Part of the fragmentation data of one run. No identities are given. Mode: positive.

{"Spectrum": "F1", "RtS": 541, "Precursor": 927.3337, "peaks": [[924.5377,100],[925.5370,80],[923.5275,72],[329.0666,69],[273.2192,64],[878.5240,48],[301.0291,41],[603.2961,41],[329.0216,29],[606.3084,27],[877.5240,25],[605.3046,24],[330.0710,24],[879.5147,23],[575.2637,22],[375.0696,20],[649.2976,20],[159.1158,19],[274.2260,18],[331.0848,18],[285.0349,18],[455.2701,18],[150.1328,18],[631.2894,17],[637.3108,17],[923.0176,16],[515.2193,16],[895.5262,16],[576.2610,15],[255.2086,15],[589.2783,15],[891.5330,14],[653.2770,14],[357.0612,14],[614.2731,14],[862.5275,14]]}

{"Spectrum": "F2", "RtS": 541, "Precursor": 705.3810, "peaks": [[534.2184,100],[636.3618,83],[536.2670,81],[634.3333,80],[371.1563,75],[293.3111,73],[366.2475,73],[619.4348,73],[676.3900,73],[185.1399,72],[703.5356,72],[147.1224,70],[245.0756,70],[423.2326,70],[686.4354,70],[701.4999,69],[219.1720,67],[431.3683,67],[446.2984,67],[347.0362,66],[428.2867,66],[656.5266,66],[297.1368,64],[295.1576,63],[403.3123,63],[441.2768,63],[558.3774,63],[606.3984,63],[163.1494,61],[226.9518,61],[301.2151,61],[331.1498,61],[609.3488,61],[702.4066,61],[227.9541,59],[594.4115,59]]}

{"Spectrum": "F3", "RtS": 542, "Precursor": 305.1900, "peaks": [[241.1910,100],[161.1335,68],[259.2024,49],[175.1479,48],[235.1665,47],[173.1346,42],[217.1956,41],[105.0691,36],[121.1009,36],[133.0976,35],[209.1507,34],[107.0846,33],[159.1085,32],[163.1446,31],[147.1119,27],[109.1042,27],[149.1333,27],[190.1306,27],[157.1006,26],[47.9529,26],[145.0980,25],[223.1819,25],[241.0987,25],[106.0736,24],[151.1146,24],[175.1114,24],[117.0683,24],[122.1080,24],[201.1620,23],[92.0568,23],[151.1318,23],[95.0860,22],[136.1208,22],[203.1787,22],[123.1282,21],[150.1037,21]]}

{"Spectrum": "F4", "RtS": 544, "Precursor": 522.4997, "peaks": [[513.2498,100],[324.1266,73],[263.1459,69],[270.3170,66],[358.1474,66],[498.1840,66],[133.0988,62],[167.0868,62],[438.3389,60],[281.0679,58],[435.7017,58],[519.3675,58],[520.3242,58],[217.1177,57],[253.1305,57],[101.0100,56],[177.1623,55],[376.0374,55],[433.2588,55],[125.0920,53],[219.0983,52],[468.2608,52],[500.2469,52],[162.0330,51],[366.7273,51],[437.3022,51],[182.8969,49],[268.2966,49],[338.2115,49],[417.2080,49],[485.3835,49],[503.2956,49],[271.3133,48],[520.2924,48],[184.8882,47],[313.0110,47]]}

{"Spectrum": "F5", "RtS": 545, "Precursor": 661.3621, "peaks": [[109.1031,100],[180.0928,83],[145.0947,59],[195.1230,55],[277.1948,54],[204.0868,53],[489.3320,53],[184.1285,52],[448.2589,52],[191.0641,51],[278.1995,51],[597.3055,51],[239.1741,49],[265.1896,49],[291.9322,49],[171.1155,48],[282.1562,48],[317.1041,48],[204.1447,47],[402.2695,47],[472.2965,47],[659.4197,47],[217.0764,46],[304.1572,46],[319.2194,46],[328.1906,46],[218.0861,45],[620.4347,45],[149.0569,44],[492.2545,44],[632.3667,44],[134.1037,43],[179.1434,43],[229.1240,43],[408.1654,43],[582.3782,43]]}

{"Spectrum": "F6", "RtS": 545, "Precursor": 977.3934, "peaks": [[975.5236,100],[226.9509,59],[447.2482,41],[491.3192,37],[273.2163,34],[510.2964,34],[313.2642,33],[937.4744,33],[949.5823,32],[960.5402,31],[934.5151,30],[893.6050,29],[551.2294,29],[701.2881,28],[876.4564,27],[907.5298,26],[532.3201,26],[973.5302,26],[481.3278,25],[492.3252,25],[535.3070,25],[681.3973,25],[503.2594,25],[936.5575,24],[456.2776,24],[565.3098,24],[676.3632,24],[704.4058,24],[834.4929,24],[876.5684,23],[940.5109,23],[529.2807,22],[533.3115,22],[549.7401,22],[935.5453,22],[145.1067,22]]}

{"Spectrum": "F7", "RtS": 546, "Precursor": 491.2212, "peaks": [[489.2916,100],[489.3434,21],[489.2180,18],[460.3319,15],[413.2651,15],[431.2940,14],[247.1082,13],[489.4156,13],[488.3233,12],[489.1841,12],[272.1996,12],[296.2292,11],[351.1674,11],[485.2694,11],[277.2422,11],[357.1361,11],[457.3275,11],[461.7102,10],[484.2807,10],[322.1495,10],[391.3120,10],[456.2690,10],[133.1014,10],[282.2007,10],[261.2747,10],[298.2155,10],[349.0750,10],[439.2738,10],[455.1367,10],[471.2507,10],[173.1470,10],[220.9347,10],[417.1726,10],[471.3371,10],[478.7835,10],[369.0984,9]]}

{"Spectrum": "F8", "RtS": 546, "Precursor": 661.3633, "peaks": [[659.4255,100],[173.0161,79],[263.1822,79],[443.2990,77],[119.0884,70],[265.1517,70],[227.1473,69],[239.0857,67],[311.2436,67],[175.0688,66],[133.0968,64],[213.1259,64],[289.1420,64],[173.1339,63],[189.1143,63],[589.2769,63],[109.0599,62],[160.0890,62],[328.2350,62],[408.7299,62],[465.3087,62],[595.3981,62],[599.4006,62],[194.0995,60],[382.2491,60],[554.3612,60],[221.1270,59],[332.2088,59],[349.2869,59],[411.2641,59],[427.2836,59],[236.1597,58],[366.2521,58],[135.0783,56],[153.0017,56],[311.0997,56]]}

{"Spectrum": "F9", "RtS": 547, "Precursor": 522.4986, "peaks": [[270.3130,100],[438.2776,84],[301.0984,82],[251.1407,76],[421.2302,75],[219.0959,74],[421.6877,74],[484.2281,74],[487.2585,74],[321.2252,72],[209.0095,71],[442.4992,71],[495.2585,71],[258.1098,69],[348.1759,69],[492.2740,69],[311.2507,68],[519.4138,68],[250.0414,66],[321.0327,66],[458.1982,65],[480.3216,65],[465.2057,63],[261.2103,62],[387.0334,62],[510.2848,62],[482.3734,60],[489.2942,60],[133.0808,59],[181.1229,59],[462.2491,59],[470.7411,59],[520.3350,59],[184.8887,57],[198.0643,57],[357.8359,57]]}

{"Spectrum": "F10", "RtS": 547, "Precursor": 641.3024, "peaks": [[639.3205,100],[503.2401,53],[639.4111,36],[549.2831,27],[596.3262,17],[595.3206,15],[504.2490,13],[566.2961,13],[119.0884,12],[489.2194,12],[493.2281,12],[593.2713,12],[196.1284,12],[163.0787,11],[279.0840,11],[593.2056,11],[639.6100,11],[505.2415,10],[523.2998,10],[570.9177,10],[418.2380,10],[439.3113,10],[284.9684,9],[329.1874,9],[149.0904,9],[449.2595,9],[477.2613,9],[491.1982,9],[177.1098,9],[212.1046,9],[217.0010,9],[253.1977,9],[283.2613,9],[389.1658,9],[416.0516,9],[492.2431,9]]}

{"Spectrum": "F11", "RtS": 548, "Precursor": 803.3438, "peaks": [[757.4474,100],[799.5156,84],[758.4615,76],[785.4907,59],[786.4808,47],[757.5502,43],[495.2917,42],[531.2695,42],[717.4132,42],[383.1617,41],[801.4787,40],[457.2817,40],[759.4707,38],[675.4059,36],[507.2870,34],[412.8518,34],[610.3664,34],[496.3159,33],[458.3306,32],[365.3315,31],[467.2816,31],[563.4263,31],[760.4987,31],[226.9477,31],[442.2552,31],[517.4072,31],[311.2563,30],[549.2781,30],[798.8737,30],[187.1141,30],[443.2079,30],[759.8701,30],[503.2393,28],[787.5048,28],[801.5518,28],[216.1140,28]]}

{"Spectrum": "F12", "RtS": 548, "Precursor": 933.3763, "peaks": [[423.3417,100],[447.2451,80],[929.4993,80],[891.5302,77],[931.4998,73],[677.3795,71],[533.3099,70],[215.1060,69],[313.2742,67],[301.1815,66],[245.1231,64],[889.5095,64],[912.5298,64],[707.4435,62],[426.2604,61],[207.1440,60],[823.1772,59],[889.4581,59],[621.2803,57],[931.5554,57],[346.2704,56],[491.2904,54],[599.3086,54],[135.1131,53],[261.1591,53],[910.3714,53],[138.0361,52],[203.1399,52],[330.1776,52],[365.2744,51],[619.3476,51],[715.3671,51],[189.1610,50],[257.1200,50],[273.2235,50],[365.4189,50]]}

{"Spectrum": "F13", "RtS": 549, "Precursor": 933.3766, "peaks": [[929.5782,100],[447.2528,92],[678.3745,80],[275.2346,71],[411.2153,70],[613.4714,68],[891.5352,65],[887.5058,62],[483.2649,61],[930.5518,61],[492.3149,60],[127.1144,57],[717.9174,57],[171.1106,51],[283.2075,51],[872.5047,51],[163.1497,50],[379.1544,50],[723.8849,50],[913.6063,50],[508.5418,49],[565.2214,48],[853.5016,48],[489.1529,47],[148.1235,46],[423.3561,46],[917.5370,46],[129.0691,45],[233.1449,45],[699.4786,45],[305.1409,44],[327.2729,44],[471.3842,44],[161.1101,43],[226.9492,43],[319.1421,43]]}

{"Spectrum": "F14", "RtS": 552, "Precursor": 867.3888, "peaks": [[273.2205,100],[865.4724,60],[864.4885,57],[581.3245,57],[533.3042,56],[865.5400,55],[274.2246,51],[135.1362,49],[831.5192,49],[845.4819,49],[532.3032,47],[849.5686,47],[830.5370,45],[594.3335,45],[199.1531,43],[863.4955,42],[255.2191,40],[428.2701,40],[550.3209,40],[560.2976,40],[253.1534,39],[189.0894,37],[258.2537,37],[548.3034,37],[177.1310,37],[752.4064,37],[184.0725,36],[563.3219,36],[840.9174,36],[606.3186,35],[222.1430,35],[275.2370,34],[181.0801,33],[547.2863,33],[151.0806,33],[271.1633,33]]}

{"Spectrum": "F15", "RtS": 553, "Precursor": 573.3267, "peaks": [[525.9507,100],[125.0278,92],[550.2648,76],[413.2824,72],[203.1426,66],[441.3113,61],[342.1061,59],[432.1673,59],[317.0734,58],[356.2305,57],[418.2910,57],[142.0815,55],[526.7816,55],[530.3315,55],[217.0802,53],[526.3433,53],[249.1298,51],[571.1982,51],[460.8684,50],[507.2015,50],[553.4528,49],[273.2183,47],[495.0681,47],[571.3268,47]]}

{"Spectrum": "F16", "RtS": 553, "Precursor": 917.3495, "peaks": [[914.5170,100],[915.5479,83],[875.5297,77],[896.5229,70],[606.2955,66],[897.5452,63],[913.5248,63],[913.5894,61],[273.2248,59],[504.3637,49],[462.2637,47],[872.4926,45],[858.4907,45],[267.0924,44],[898.5430,43],[456.2957,41],[292.9571,39],[392.2330,39],[521.3149,39],[192.1774,38],[367.1966,38],[857.5466,38],[188.0238,37],[315.1979,37],[424.1956,37],[286.8522,36],[453.2321,35],[146.1058,35],[181.0477,35],[570.2705,35],[876.5230,35],[728.4208,34],[874.4622,34],[470.3132,33],[577.3467,33],[651.3271,33]]}

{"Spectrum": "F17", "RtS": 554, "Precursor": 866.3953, "peaks": [[273.2199,100],[257.2230,85],[863.5396,61],[864.5068,60],[275.2329,55],[534.3121,50],[548.2958,48],[150.0964,48],[214.1639,47],[411.2851,44],[532.2916,43],[848.5283,43],[425.2750,41],[562.3265,40],[863.4995,39],[129.9862,38],[505.3357,37],[592.2844,37],[805.5616,37],[361.2537,36],[560.2929,35],[415.2803,35],[423.2544,35],[427.3241,34],[849.5395,34],[372.1509,34],[379.2822,34],[201.2043,33],[226.9551,33],[123.0443,32],[441.3190,32],[443.2760,32],[147.1167,31],[149.1301,31],[489.2583,31],[851.5318,31]]}

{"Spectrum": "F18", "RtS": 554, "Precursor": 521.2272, "peaks": [[489.2970,100],[455.2847,40],[479.2679,38],[184.8924,37],[501.3385,36],[183.1205,35],[186.8987,34],[270.3110,34],[455.3513,34],[464.3000,34],[179.0027,33],[253.0834,30],[503.3094,30],[480.2512,29],[413.2917,28],[484.2319,28],[507.3308,28],[379.7396,28],[430.2578,28],[506.2897,27],[489.3507,27],[490.2985,27],[297.2228,26],[151.1073,25],[477.3298,25],[327.1684,24],[482.7880,24],[269.1163,23],[468.7654,23],[161.1303,22],[444.7449,22],[455.4333,22],[463.7256,22],[464.2657,22],[504.3152,22],[518.3231,22]]}

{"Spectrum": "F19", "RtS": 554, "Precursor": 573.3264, "peaks": [[401.1936,100],[570.3239,84],[377.1423,80],[407.1861,77],[478.7219,77],[306.1531,72],[508.2769,71],[570.3893,71],[518.3071,70],[131.0706,64],[194.1103,64],[465.3381,64],[353.1048,62],[371.2226,62],[413.2998,62],[570.4796,62],[498.9800,59],[188.0293,58],[439.2565,58],[489.3023,58],[509.1296,58],[375.2435,57],[282.9362,54],[530.2391,54],[391.2800,52],[530.5370,52],[571.3220,52]]}

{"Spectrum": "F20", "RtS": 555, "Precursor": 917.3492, "peaks": [[915.5753,100],[913.5565,77],[273.2248,74],[914.5222,73],[447.2328,64],[903.5021,52],[149.1011,50],[203.1850,50],[397.1826,50],[193.0916,45],[881.5231,44],[874.5332,43],[459.2462,42],[469.2956,42],[189.1470,41],[408.2229,41],[491.3205,41],[876.5162,40],[856.5273,39],[227.0271,39],[474.2740,39],[266.1503,38],[327.1541,38],[207.1695,37],[215.1757,37],[149.0525,36],[399.2473,36],[481.3597,36],[471.1078,36],[479.3004,36],[497.2439,36],[276.0704,35],[299.1678,35],[363.1397,35],[606.3181,35],[896.5245,35]]}

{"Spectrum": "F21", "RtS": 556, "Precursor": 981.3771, "peaks": [[679.3370,100],[705.3370,64],[979.5722,56],[947.5075,45],[978.5432,36],[961.5399,33],[977.5563,33],[939.5558,32],[513.3138,31],[935.4854,31],[547.1695,28],[781.4943,28],[449.2676,27],[532.2435,27],[907.4785,27],[915.4802,27],[275.2346,26],[780.3322,26],[115.0731,26],[477.1866,26],[678.3640,26],[926.4460,26],[946.5422,26],[259.2009,25],[491.2808,25],[293.1787,24],[385.2150,24],[509.2825,24],[265.9588,24],[316.1596,24],[345.1673,24],[605.1868,24],[629.3699,24],[544.2829,23],[546.2902,23],[437.4029,23]]}

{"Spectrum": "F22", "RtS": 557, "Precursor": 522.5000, "peaks": [[503.3096,100],[270.3180,95],[395.2170,91],[421.2294,87],[520.3091,77],[423.2455,73],[284.1288,72],[387.0913,68],[141.9721,67],[284.1824,65],[339.2518,65],[273.2966,64],[476.3171,62],[424.2240,60],[352.2065,59],[451.3106,59],[491.2670,59],[520.8331,58],[434.2740,56],[504.3164,55],[507.4694,55],[508.4188,55],[421.7400,54],[422.2315,54],[452.2566,54],[484.2740,54],[489.3944,54],[225.2585,53],[509.2639,53],[271.3155,51],[413.7204,51],[507.5635,51],[165.0127,50],[251.0141,50],[315.9117,50],[445.2844,50]]}

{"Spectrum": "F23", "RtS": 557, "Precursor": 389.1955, "peaks": [[386.2400,100],[162.1370,78],[177.1127,68],[149.0219,66],[239.8519,64],[192.0476,61],[199.1295,61],[193.0474,55],[335.2178,55],[387.2328,55],[107.0822,54],[227.2068,54],[364.9692,54],[369.1818,54],[194.0464,53],[74.9234,49],[157.1018,49],[159.1134,49],[333.1953,49],[109.1012,47],[329.2476,46]]}

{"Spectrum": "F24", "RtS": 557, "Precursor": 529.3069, "peaks": [[445.2275,100],[327.9352,73],[498.2555,70],[481.2407,69],[98.9727,68],[491.3288,68],[207.0661,65],[348.6655,63],[271.2151,60],[491.2205,59],[333.7076,56],[150.1304,54],[275.2310,54],[278.2033,53],[488.2902,53],[156.0710,52],[446.2316,52],[135.0873,51],[176.1496,51],[527.3712,51],[429.2510,49],[464.2611,49],[279.2331,47],[368.1770,47],[500.2517,47],[441.2143,46],[527.3242,46],[447.2744,44],[463.2266,44],[484.2009,44],[315.1588,43],[527.2902,41]]}

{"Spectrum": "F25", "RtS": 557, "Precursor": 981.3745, "peaks": [[979.5551,100],[934.5178,92],[705.3562,50],[680.3386,39],[153.0186,35],[273.2166,34],[679.3112,33],[135.0804,29],[173.1388,29],[910.5850,29],[476.0002,28],[933.5264,28],[141.0703,28],[121.1008,26],[159.1159,26],[162.1446,26],[455.2759,26],[977.5827,26],[481.2936,25],[531.2518,25],[314.1423,25],[603.3666,25],[643.2421,25],[399.1713,24],[637.3060,24],[935.4971,24],[293.1749,24],[491.3067,24],[498.3177,24],[724.5642,24],[976.6550,24],[631.8425,23],[706.3619,23],[947.4942,23],[717.4048,23],[978.5667,23]]}

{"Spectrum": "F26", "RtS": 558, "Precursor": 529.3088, "peaks": [[445.2293,100],[219.1043,65],[363.1663,51],[159.1335,50],[274.1064,49],[362.1200,48],[412.6687,48],[193.9355,47],[328.2019,47],[464.2482,46],[478.2254,46],[526.2870,45],[259.0372,44],[527.2878,44],[457.2862,43],[499.7756,43],[526.3832,42],[479.2224,41],[317.6576,40],[441.7703,39],[462.9115,39],[484.2359,39],[358.1476,38],[257.2214,37],[203.1705,37],[364.0461,37],[511.4045,37],[369.1932,36],[461.9488,36],[491.2890,35],[187.0564,34],[430.9098,34],[442.3016,34],[463.2251,33]]}

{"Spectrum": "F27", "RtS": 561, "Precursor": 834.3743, "peaks": [[436.1549,100],[831.2800,83],[273.1367,80],[816.2872,77],[544.1287,54],[215.1141,50],[548.1237,49],[832.2880,47],[274.1415,46],[518.1428,43],[430.7837,42],[817.2826,42],[789.2816,41],[504.1532,39],[519.1427,37],[437.1501,37],[371.1510,35],[109.0693,34],[165.0104,34],[268.0749,34],[481.1091,34],[185.0804,33],[343.1315,33],[353.0483,33],[466.5370,33],[315.1400,33],[399.1318,32],[199.0973,32],[193.1012,31],[213.9934,31],[177.0778,30],[401.1556,30],[236.0716,29],[226.8907,28],[830.2261,28],[179.0939,28]]}

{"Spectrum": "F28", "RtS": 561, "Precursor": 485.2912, "peaks": [[447.1550,100],[482.1165,90],[465.3217,56],[166.0496,55],[304.9714,51],[433.1365,49],[161.0174,47],[478.0941,47],[272.0439,45],[156.0874,44],[185.0127,44],[217.0514,44],[443.6753,44],[141.0242,41],[297.0636,40],[157.0533,39],[376.0896,38],[268.9355,37],[369.0125,37],[448.1620,37],[451.1025,37],[466.1075,37],[272.9964,36],[442.1680,36],[105.0369,35],[483.1174,35],[165.0397,32]]}

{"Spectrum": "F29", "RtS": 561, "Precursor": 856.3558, "peaks": [[569.1055,100],[853.2828,92],[273.1393,86],[257.1546,68],[852.2825,62],[563.1575,53],[258.1552,52],[854.2517,50],[289.9774,50],[274.1479,42],[854.3047,42],[288.0035,40],[442.1345,39],[455.1400,39],[565.1193,35],[837.2451,34],[189.1133,33],[245.1628,32],[135.0778,29],[571.0584,29],[291.9832,28],[523.1804,28],[275.1620,28],[279.0583,28],[147.0408,27],[282.0474,27],[494.1126,27],[525.0023,27],[578.1690,27],[677.2999,27],[843.2538,27],[139.0795,26],[564.1196,26],[584.1930,26],[189.0422,25],[123.0788,24]]}

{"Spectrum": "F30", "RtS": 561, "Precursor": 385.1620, "peaks": [[152.9703,100],[289.0669,95],[178.9795,93],[345.1088,71],[111.0123,65],[383.2534,60],[261.0400,58],[275.0910,57],[324.2469,53],[311.1273,51],[331.2920,50],[205.9849,49],[232.9944,49],[320.7884,47],[383.0921,47],[133.0438,46],[382.2142,45],[235.0457,44],[313.0745,43],[315.1336,43],[204.9913,41],[307.1118,41],[325.1969,41],[221.2482,40],[215.0045,38],[227.0533,38],[382.3289,38],[383.3322,32]]}

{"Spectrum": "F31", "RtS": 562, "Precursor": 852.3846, "peaks": [[273.1389,100],[564.1273,86],[289.9816,61],[288.0005,56],[274.1450,50],[836.3142,45],[271.1554,34],[849.2762,34],[561.1370,33],[848.2802,31],[542.1443,30],[411.1571,29],[566.1293,29],[565.1268,29],[569.1065,29],[460.1221,26],[441.1272,26],[835.2919,25],[145.0213,25],[527.1195,24],[830.2898,24],[159.0718,24],[257.1474,24],[261.9968,24],[651.6539,24],[837.2322,24],[135.0762,23],[255.0226,23],[342.0421,22],[428.1698,22],[491.1982,22],[790.2963,22],[564.1887,22],[579.9260,22],[121.0654,22],[243.1328,22]]}

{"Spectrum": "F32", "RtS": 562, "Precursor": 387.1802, "peaks": [[385.0070,100],[274.9611,62],[204.9297,54],[317.0090,51],[152.9233,45],[178.9306,44],[191.9233,40],[153.9302,35],[163.9518,27],[148.9722,27],[275.9810,25],[82.9689,22],[192.9368,21],[218.9354,21],[326.0419,21],[331.0645,21],[261.9671,20],[330.9959,19],[176.9819,18],[190.2083,18],[288.8875,18],[385.0464,18],[328.9939,18],[345.0110,18],[200.9368,18],[288.9720,18],[372.0093,18],[385.1566,18],[287.9526,17],[251.0119,16],[255.1384,16],[205.9644,16],[261.0021,16],[332.0029,16],[343.8387,16],[150.9515,16]]}

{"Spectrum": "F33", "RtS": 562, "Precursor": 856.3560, "peaks": [[853.0357,100],[852.0417,68],[854.0361,58],[563.9670,39],[273.0583,37],[568.9482,34],[289.8951,31],[834.0347,30],[835.0502,29],[586.9337,23],[457.9927,21],[215.0523,21],[289.0836,21],[836.9973,21],[256.0702,18],[274.0646,18],[518.9905,18],[255.0583,17],[815.0562,17],[837.0437,16],[177.0295,16],[213.0384,16],[269.0067,16],[290.9034,16],[789.0418,16],[432.0579,15],[318.9583,15],[562.9952,15],[259.9299,14],[315.9846,14],[580.9731,14],[152.9683,14],[329.9471,14],[455.0515,14],[691.0233,14],[380.0130,14]]}

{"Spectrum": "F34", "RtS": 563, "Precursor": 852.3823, "peaks": [[273.0593,100],[289.8952,75],[849.0422,64],[563.9628,48],[275.0724,46],[287.9260,45],[274.0636,37],[545.9583,33],[315.9457,31],[834.0309,31],[564.9714,29],[789.0533,28],[834.9896,28],[837.9969,28],[290.8966,27],[301.9402,27],[836.0252,26],[107.0235,26],[121.0320,25],[199.2121,25],[458.9340,25],[159.0302,24],[565.9658,24],[177.0225,24],[554.7613,23],[849.1242,23],[850.0147,23],[589.0319,23],[643.9803,23],[200.7931,22],[559.9719,22],[262.9210,21],[546.9459,21],[807.0693,21],[561.9764,21],[576.9700,21]]}

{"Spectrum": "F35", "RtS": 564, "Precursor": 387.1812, "peaks": [[385.1196,100],[152.9735,28],[178.9805,26],[191.9829,19],[205.9919,18],[345.0994,18],[385.1726,17],[138.9970,17],[289.0554,17],[303.0642,17],[176.9980,16],[317.0806,16],[384.2549,16],[287.0402,12],[290.1232,12],[371.1101,12],[204.9883,11],[283.1711,11],[255.0193,10],[309.0743,10],[385.2383,10],[119.0489,10],[278.1086,10],[218.9960,10],[227.0383,10],[129.0199,9],[233.0095,9],[343.1504,9],[148.0703,9],[192.9893,9],[333.0977,9],[372.1223,9],[177.9774,9],[313.2082,9],[190.0364,9],[319.7620,9]]}

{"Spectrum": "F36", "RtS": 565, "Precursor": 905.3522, "peaks": [[861.5200,100],[862.5331,78],[863.5337,69],[451.2417,61],[831.5199,56],[273.2201,54],[297.2124,54],[436.2392,53],[902.5110,53],[903.5673,53],[435.2543,46],[844.5021,46],[818.5226,41],[448.2439,40],[455.2782,40],[632.3024,40],[362.9126,39],[298.2227,37],[834.5244,35],[631.2832,34],[459.2656,30],[862.9670,28],[407.0130,28],[820.4080,28],[285.0182,27],[175.0710,27],[481.2934,26],[612.3388,26],[624.3273,26],[864.5256,26],[887.9999,26],[385.1987,26],[449.2601,26],[869.5554,26],[231.1709,25],[265.9552,25]]}

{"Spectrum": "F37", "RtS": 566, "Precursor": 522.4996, "peaks": [[465.2861,100],[390.7287,98],[461.7519,96],[270.3127,95],[480.2289,95],[332.6651,91],[486.2607,91],[210.9957,87],[265.0830,87],[425.2818,87],[511.3808,84],[252.0946,82],[308.1300,82],[431.1658,82],[400.1815,80],[490.3014,80],[519.8388,80],[337.2134,78],[519.3929,78],[470.7530,76],[519.1857,76],[111.0762,75],[483.2380,75],[519.9114,75],[459.3947,73],[481.3152,73],[491.2535,73],[139.0709,71],[353.2652,71],[381.1324,71],[173.1308,67],[519.4397,67],[455.2587,65],[481.8261,65],[313.1836,64],[353.1642,64]]}

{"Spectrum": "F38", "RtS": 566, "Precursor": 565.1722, "peaks": [[547.2737,100],[519.2734,95],[362.9270,64],[226.9518,47],[455.2150,46],[430.9138,44],[548.2551,38],[563.4683,36],[187.1488,31],[284.2695,31],[456.2060,29],[485.3266,28],[489.2050,27],[376.2479,26],[437.2441,26],[527.2142,26],[313.1801,26],[327.1248,25],[375.2489,25],[511.5473,25],[271.1462,24],[456.2824,24],[368.3563,23],[518.2250,23],[521.5324,23],[222.1543,23],[329.1577,23],[537.2350,23],[407.9850,22],[509.8701,22],[477.2216,21],[520.2720,21],[562.3409,21]]}

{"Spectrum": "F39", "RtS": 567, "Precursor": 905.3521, "peaks": [[273.1382,100],[862.2771,61],[631.0997,53],[861.2831,53],[451.1112,45],[435.1257,45],[903.2802,36],[901.2275,32],[297.1325,25],[255.1317,23],[891.2845,22],[448.1201,21],[831.2752,20],[632.1057,20],[423.1213,20],[447.1140,19],[902.2483,19],[226.8757,19],[455.1340,19],[901.2725,19],[230.1003,18],[787.2958,17],[151.0703,16],[841.2542,16],[593.1422,16],[358.9771,15],[479.1024,15],[869.3013,15],[543.1045,15],[575.2213,15],[626.3486,15],[728.2984,15],[877.2477,15],[243.0057,14],[395.0703,14],[556.6501,14]]}

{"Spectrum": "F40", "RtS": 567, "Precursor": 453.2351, "peaks": [[450.1667,100],[450.8701,96],[331.0965,90],[450.5069,88],[316.0667,84],[265.8904,79],[391.1888,78],[145.0549,75],[305.1833,69],[431.3910,67],[440.4753,67],[283.1745,66],[171.0863,63],[422.1396,63],[451.1187,63],[451.2079,61],[337.1441,60],[438.2068,55],[451.0858,55],[254.2099,54],[449.0723,54],[177.1080,52],[367.0127,52]]}

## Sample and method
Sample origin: Cyanobacteria
Acquired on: maXis
Preparation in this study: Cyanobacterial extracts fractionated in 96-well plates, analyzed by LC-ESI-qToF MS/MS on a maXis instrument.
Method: LC-ESI-qToF MS/MS, maXis
Data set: Cyanobacteria
